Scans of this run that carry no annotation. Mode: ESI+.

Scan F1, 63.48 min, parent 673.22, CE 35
655.40: 100
654.53: 76
663.85: 55
637.31: 39
656.16: 39
644.42: 38
397.25: 35
634.83: 28
558.52: 27
483.54: 26
315.43: 25
587.09: 24
457.41: 23
601.73: 22
515.17: 21
635.55: 19
363.34: 18
541.60: 18

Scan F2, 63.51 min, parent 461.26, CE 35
443.24: 100
335.30: 83
341.36: 46
425.28: 20
381.26: 20
295.43: 19
278.90: 16
172.17: 15
232.14: 13
249.12: 12
345.19: 9
261.32: 9
377.07: 9
317.95: 9
391.33: 8
386.82: 8
400.20: 8
415.57: 7

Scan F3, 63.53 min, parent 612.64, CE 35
594.27: 100
569.49: 57
552.21: 49
595.23: 47
604.16: 34
603.21: 27
484.51: 26
533.39: 25
441.44: 22
577.19: 22
568.25: 20
356.43: 19
317.16: 18
514.18: 18
435.98: 17
567.27: 16
570.88: 15
325.13: 14

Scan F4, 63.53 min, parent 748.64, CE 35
730.45: 100
712.27: 40
698.42: 33
684.34: 27
451.97: 26
729.08: 25
583.71: 21
719.51: 18
579.53: 17
406.55: 17
423.42: 16
384.07: 15
658.37: 14
436.35: 13
693.94: 13
687.13: 11
715.84: 11
349.21: 10

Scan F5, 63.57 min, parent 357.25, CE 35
339.16: 100
321.16: 17
315.81: 4

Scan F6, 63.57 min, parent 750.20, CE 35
709.54: 100
687.39: 71
651.73: 62
732.41: 59
641.96: 56
731.27: 53
711.75: 52
677.67: 38
465.17: 36
643.40: 35
597.41: 33
713.52: 32
501.27: 30
488.54: 30
734.20: 28
552.12: 28
373.11: 24
532.20: 22

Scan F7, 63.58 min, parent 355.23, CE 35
337.17: 100
313.77: 32
319.26: 4
331.54: 4
337.94: 3

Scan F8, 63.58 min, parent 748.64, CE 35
710.24: 100
730.33: 78
648.32: 72
716.51: 71
712.08: 60
649.32: 48
693.73: 41
701.79: 41
283.02: 28
633.11: 26
731.22: 24
399.31: 21
652.25: 21
698.34: 19
464.20: 18
729.69: 17
666.96: 17
515.03: 16

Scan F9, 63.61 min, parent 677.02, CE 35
658.22: 100
429.86: 20
557.10: 20
579.41: 19
499.19: 18
295.90: 16
465.41: 16
572.29: 15
351.05: 15
603.28: 14
648.81: 14
617.91: 14
443.06: 14
563.97: 14
623.86: 11
578.48: 11
574.23: 11
409.17: 10

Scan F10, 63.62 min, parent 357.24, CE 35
339.21: 100
321.26: 12

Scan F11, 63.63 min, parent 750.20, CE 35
718.36: 100
505.29: 76
425.29: 69
731.41: 63
729.86: 57
732.61: 56
551.28: 49
554.88: 49
547.42: 46
694.22: 37
633.39: 36
252.97: 34
402.22: 33
628.23: 29
493.11: 27
714.23: 22
662.25: 21
722.93: 19

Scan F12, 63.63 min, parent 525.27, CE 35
277.15: 100
507.35: 35
335.10: 29
489.23: 26
451.23: 18
385.34: 16
445.30: 16
506.64: 15
483.46: 14
504.67: 13
457.18: 10
449.41: 9
469.18: 9
467.32: 9
498.72: 9
476.51: 9
508.76: 8
444.70: 8

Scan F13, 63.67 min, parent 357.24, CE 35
339.20: 100
321.28: 10

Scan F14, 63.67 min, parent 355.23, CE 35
337.27: 100
313.91: 29
331.72: 6
319.29: 5
267.04: 4
313.26: 3
297.19: 3
309.25: 3

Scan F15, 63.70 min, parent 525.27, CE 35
277.17: 100
489.15: 23
463.12: 20
507.38: 14
445.21: 13
367.30: 10
506.72: 10
316.13: 8
158.02: 7
481.29: 7
452.07: 6
482.08: 4
155.69: 4
339.11: 4
479.59: 4
355.31: 3
435.98: 3
435.32: 3

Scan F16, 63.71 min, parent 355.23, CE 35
337.18: 100
313.85: 24
319.26: 4
331.58: 3

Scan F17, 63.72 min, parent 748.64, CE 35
730.31: 100
716.06: 41
593.05: 24
616.18: 19
667.97: 18
705.55: 18
701.86: 18
293.13: 18
720.29: 16
681.00: 15
739.37: 15
404.99: 12
699.57: 12
714.59: 11
676.04: 10
731.98: 10
613.07: 9
709.35: 9

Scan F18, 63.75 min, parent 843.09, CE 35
825.49: 100
766.24: 88
806.85: 79
635.39: 59
663.24: 38
733.88: 34
789.28: 28
822.99: 27
726.35: 25
617.13: 25
727.22: 24
773.26: 24
824.25: 20
655.18: 19
619.48: 17
299.94: 12
639.14: 11
547.38: 11

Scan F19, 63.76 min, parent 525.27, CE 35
278.28: 100
455.22: 75
508.36: 50
277.45: 42
509.29: 29
397.42: 24
424.48: 22
289.69: 22
468.42: 20
428.33: 19
480.37: 17
358.56: 14
431.61: 13
494.16: 13
451.45: 12
464.45: 12
174.41: 10
329.95: 10

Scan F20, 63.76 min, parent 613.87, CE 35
515.39: 100
596.17: 63
176.92: 55
579.38: 51
577.00: 51
528.84: 42
595.34: 39
555.28: 37
341.13: 31
517.50: 30
484.41: 30
589.22: 27
405.45: 26
598.31: 23
448.46: 22
582.34: 21
467.17: 20
335.63: 20

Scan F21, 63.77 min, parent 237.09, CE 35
191.96: 100
219.82: 44
209.08: 37
219.07: 19

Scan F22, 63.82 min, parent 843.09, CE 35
820.94: 100
799.08: 54
825.18: 54
807.17: 50
745.74: 47
552.17: 36
822.71: 31
416.36: 29
788.01: 24
700.05: 20
597.36: 18
363.01: 13
800.92: 13
798.34: 12
724.30: 12
576.02: 11
680.48: 11
295.31: 10

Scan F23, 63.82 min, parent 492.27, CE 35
474.20: 100
351.33: 54
333.28: 22
431.12: 13
269.03: 7
482.49: 6
447.10: 5
356.22: 5
357.35: 5
456.67: 4
329.97: 4
413.39: 4
411.09: 4
475.72: 4
293.18: 3

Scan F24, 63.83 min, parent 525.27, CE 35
507.87: 100
278.01: 81
326.53: 42
484.52: 35
505.04: 34
455.09: 29
356.11: 27
490.29: 23
378.20: 23
259.46: 18
437.33: 15
202.13: 15
276.94: 15
508.90: 15
341.05: 15
468.59: 14
396.79: 14
446.32: 14

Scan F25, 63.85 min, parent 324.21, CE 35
268.09: 100
211.95: 4

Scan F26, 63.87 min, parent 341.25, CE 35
325.24: 100
307.22: 3

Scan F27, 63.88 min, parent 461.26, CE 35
443.15: 100
261.38: 19
341.11: 13
415.21: 13
433.09: 12
374.81: 11
403.26: 10
398.31: 10
425.09: 9
379.64: 9
299.09: 9
446.26: 8
447.01: 8
335.21: 7
386.85: 7
309.20: 7
289.33: 6
243.14: 6

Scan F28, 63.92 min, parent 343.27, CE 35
325.30: 100
307.25: 5

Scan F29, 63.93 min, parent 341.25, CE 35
323.24: 100
305.26: 4
247.12: 4

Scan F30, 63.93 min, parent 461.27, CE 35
443.23: 100
450.36: 63
398.15: 50
452.73: 37
385.19: 29
335.35: 22
387.07: 22
422.10: 22
425.16: 21
447.55: 21
440.51: 20
315.15: 16
417.07: 13
357.12: 12
367.14: 11
429.31: 11
361.54: 10
363.32: 9

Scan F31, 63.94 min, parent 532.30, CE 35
514.28: 100
184.04: 41
523.57: 8
208.12: 8
495.69: 7
515.46: 7
288.93: 4
196.83: 4
326.70: 4
205.21: 4
416.60: 4

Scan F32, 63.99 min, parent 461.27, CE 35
442.96: 100
335.34: 53
425.18: 39
387.31: 38
403.16: 36
444.22: 30
412.20: 27
449.17: 27
228.93: 24
398.13: 23
370.71: 19
423.64: 19
414.99: 18
313.01: 17
446.72: 17
432.87: 16
417.22: 16
267.17: 15

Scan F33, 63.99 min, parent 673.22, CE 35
655.16: 100
386.05: 52
550.22: 49
568.45: 34
319.30: 28
541.42: 27
641.57: 25
569.49: 20
340.18: 20
545.59: 20
644.20: 19
632.21: 19
346.92: 17
299.16: 15
451.58: 13
487.35: 12
628.44: 12
544.22: 11

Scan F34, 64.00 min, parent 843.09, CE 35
824.31: 100
797.57: 69
702.82: 65
745.22: 50
827.02: 48
786.96: 46
453.12: 42
574.89: 39
760.88: 26
785.42: 25
750.98: 19
488.29: 18
796.89: 16

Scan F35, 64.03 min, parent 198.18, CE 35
96.89: 100
82.95: 86
107.00: 65
120.98: 63
94.94: 57
80.93: 49
180.09: 47
68.90: 47
110.95: 47
92.85: 44
99.76: 39
85.83: 24
128.04: 24
114.04: 24
66.82: 22
71.88: 22
151.96: 21
78.91: 21

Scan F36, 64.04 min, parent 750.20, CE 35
637.87: 100
732.25: 93
549.82: 91
582.08: 75
731.42: 70
523.38: 67
706.32: 66
685.43: 60
440.33: 56
714.34: 49
491.41: 48
559.20: 47
721.89: 38
590.91: 38
423.22: 37
668.18: 35
695.00: 30
514.24: 27

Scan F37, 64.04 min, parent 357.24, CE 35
339.21: 100
321.22: 12
315.80: 5

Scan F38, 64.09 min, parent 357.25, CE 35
339.22: 100
321.19: 9
245.21: 3
347.77: 3

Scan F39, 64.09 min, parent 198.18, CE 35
96.95: 100
82.88: 90
106.99: 65
120.89: 63
68.78: 52
92.91: 50
80.91: 48
94.96: 42
114.04: 40
99.87: 36
110.94: 35
180.07: 35
128.05: 28
134.84: 26
78.95: 22
85.86: 22
125.01: 22
151.97: 19

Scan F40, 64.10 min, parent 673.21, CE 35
654.65: 100
653.81: 69
637.44: 68
655.39: 65
575.25: 59
499.05: 56
641.13: 45
311.18: 44
636.64: 43
461.80: 40
663.72: 38
486.32: 33
552.36: 32
396.90: 32
587.17: 32
572.34: 31
513.16: 30
492.41: 27

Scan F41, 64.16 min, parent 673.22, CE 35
506.94: 100
655.57: 63
640.97: 60
629.37: 59
654.81: 51
413.26: 48
608.53: 46
385.20: 40
558.43: 33
568.37: 32
385.89: 31
610.61: 31
490.19: 30
612.42: 27
637.10: 24
556.27: 24
628.46: 22
573.35: 22

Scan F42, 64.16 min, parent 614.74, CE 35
551.23: 100
570.02: 98
596.51: 96
316.33: 87
583.36: 82
210.88: 75
473.15: 55
485.18: 46
555.44: 45
579.28: 41
509.76: 39
279.23: 38
360.29: 38
549.58: 37
592.98: 33
592.32: 28
462.39: 28
382.43: 27

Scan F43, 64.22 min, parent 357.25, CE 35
339.19: 100
321.15: 11
315.94: 4
263.20: 4

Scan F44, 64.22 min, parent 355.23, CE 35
337.29: 100
313.76: 42
331.63: 12
267.18: 6
243.19: 5
297.24: 4
319.18: 4
348.59: 3

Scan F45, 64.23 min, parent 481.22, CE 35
383.27: 100
463.29: 12
450.42: 7
423.31: 6
232.84: 4
290.24: 4
293.24: 4
458.04: 4
462.41: 4
393.25: 3

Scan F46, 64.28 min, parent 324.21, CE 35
268.11: 100
211.97: 3

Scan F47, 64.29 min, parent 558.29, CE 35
540.20: 100
257.15: 27
497.11: 19
387.15: 17
385.49: 16
549.43: 15
519.75: 13
275.34: 12
388.20: 12
402.18: 12
514.86: 11
479.85: 11
341.08: 10
200.07: 10
183.17: 10
522.95: 10
297.30: 9
514.04: 9

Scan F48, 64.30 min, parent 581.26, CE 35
563.35: 100
544.87: 91
534.84: 60
407.76: 40
315.40: 30
394.91: 30
333.19: 30
449.40: 28
539.39: 27
316.42: 26
495.95: 24
379.26: 23
527.20: 22
313.02: 17
367.43: 17
450.27: 15
282.34: 15
475.05: 15

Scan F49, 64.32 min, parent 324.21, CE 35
268.07: 100

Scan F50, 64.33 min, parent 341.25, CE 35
325.20: 100
307.16: 3

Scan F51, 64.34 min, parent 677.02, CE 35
658.14: 100
659.26: 71
597.36: 70
535.59: 43
543.49: 40
548.57: 36
640.16: 34
316.09: 33
486.14: 29
502.30: 27
432.51: 27
637.89: 26
578.90: 23
578.30: 22
370.70: 22
377.21: 22
521.25: 20
326.01: 19

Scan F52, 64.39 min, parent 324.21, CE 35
268.13: 100
212.00: 3

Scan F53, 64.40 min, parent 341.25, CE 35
325.19: 100
307.23: 5

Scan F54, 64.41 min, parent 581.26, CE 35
563.27: 100
544.78: 75
314.74: 36
562.28: 25
333.10: 22
561.23: 19
559.34: 19
498.96: 17
570.88: 15
297.24: 14
357.23: 14
537.17: 12
391.44: 12
543.47: 11
522.79: 11
475.16: 11
455.14: 11
547.42: 10

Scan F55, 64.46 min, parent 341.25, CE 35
325.21: 100
307.20: 4

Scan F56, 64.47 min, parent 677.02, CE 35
658.92: 100
630.54: 35
550.55: 33
601.37: 30
566.36: 28
286.98: 27
535.14: 26
389.56: 23
644.07: 23
646.14: 22
656.89: 22
425.17: 20
298.08: 18
606.10: 18
345.09: 16
556.56: 16
619.32: 16
567.43: 15

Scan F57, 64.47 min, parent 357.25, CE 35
341.22: 100
323.24: 22
251.26: 5

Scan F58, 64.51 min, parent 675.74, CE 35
657.35: 100
503.26: 52
639.24: 43
658.26: 38
643.54: 36
569.31: 35
496.26: 32
478.20: 32
495.30: 32
585.29: 30
630.81: 20
621.75: 19
594.91: 18
540.82: 17
339.89: 16
560.16: 16
354.81: 15
640.31: 15

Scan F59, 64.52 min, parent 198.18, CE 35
96.86: 100
82.90: 86
80.85: 54
120.96: 54
68.91: 53
94.93: 51
92.85: 48
106.99: 47
179.99: 41
113.91: 38
110.95: 35
99.96: 29
128.00: 28
125.01: 28
156.01: 22
163.07: 22
78.86: 21
170.01: 18

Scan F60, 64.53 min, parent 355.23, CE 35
337.31: 100
313.75: 26
331.68: 3

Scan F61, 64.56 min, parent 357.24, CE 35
339.22: 100
321.15: 9

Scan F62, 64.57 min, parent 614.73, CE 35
597.29: 100
596.46: 57
565.19: 44
516.29: 43
569.13: 41
578.39: 32
413.16: 31
433.14: 25
555.34: 20
525.21: 20
568.44: 19
609.26: 18
437.05: 18
549.19: 17
298.92: 17
411.33: 16
539.11: 16
311.10: 14

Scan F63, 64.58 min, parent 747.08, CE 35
714.15: 100
715.26: 19
728.20: 10
670.17: 8
617.23: 6
729.18: 5
579.01: 5
303.32: 5
487.96: 4
369.27: 3

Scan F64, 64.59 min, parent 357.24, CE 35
341.24: 100
323.09: 17
313.24: 4

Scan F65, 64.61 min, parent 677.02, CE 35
659.41: 100
641.11: 84
454.09: 50
625.03: 43
405.96: 38
616.40: 37
468.00: 36
662.01: 35
562.94: 33
559.47: 32
515.86: 29
376.30: 26
399.29: 24
398.25: 23
524.20: 23
462.00: 22
658.09: 22
602.21: 22

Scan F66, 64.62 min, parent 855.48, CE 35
828.55: 100
836.98: 91
819.10: 85
810.76: 71
822.95: 61
816.93: 56
721.29: 50
757.58: 49
818.26: 47
756.14: 42
801.12: 38
761.23: 36
832.59: 35
545.08: 32
855.85: 31
783.07: 29
674.51: 23
583.33: 23

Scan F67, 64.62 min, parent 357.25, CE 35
339.29: 100
321.24: 10
263.41: 3
315.89: 3

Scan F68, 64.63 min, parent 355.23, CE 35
337.19: 100
313.75: 25
331.69: 5
310.99: 5
319.37: 5

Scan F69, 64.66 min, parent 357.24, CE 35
339.26: 100
321.23: 11
245.23: 5

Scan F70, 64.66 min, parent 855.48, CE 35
837.30: 100
782.61: 73
589.59: 68
718.22: 62
819.00: 49
770.68: 34
725.26: 22
855.50: 20
661.67: 20

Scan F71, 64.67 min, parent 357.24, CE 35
341.23: 100
323.30: 15
251.08: 8
342.25: 4
305.28: 4
265.41: 4
317.83: 4
196.85: 3
247.24: 3

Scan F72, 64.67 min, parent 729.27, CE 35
697.27: 100
653.10: 10
696.63: 7
711.19: 4
385.19: 4
643.27: 4
608.29: 3

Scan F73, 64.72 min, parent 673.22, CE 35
655.06: 100
541.12: 31
480.96: 30
636.90: 21
591.35: 18
639.26: 17
641.64: 16
303.11: 16
596.93: 15
592.12: 14
609.96: 13
421.26: 13
619.62: 12
584.36: 12
576.93: 11
436.29: 11
417.32: 11
493.19: 11

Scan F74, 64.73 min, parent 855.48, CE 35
836.70: 100
729.14: 74
825.03: 72
819.05: 65
497.26: 44
662.86: 43
759.39: 33
740.14: 32
736.88: 30
726.61: 27
793.63: 23
766.09: 21
807.89: 16
435.44: 15
525.67: 15

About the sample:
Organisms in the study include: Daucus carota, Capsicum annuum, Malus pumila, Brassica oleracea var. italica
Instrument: LTQ-FT (Thermo Fisher Scientific)
Sample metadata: organism: Brassica rapa var. pekinensis; tissue: shoot; isolate: KDRI2022_SE62_KP005
Project: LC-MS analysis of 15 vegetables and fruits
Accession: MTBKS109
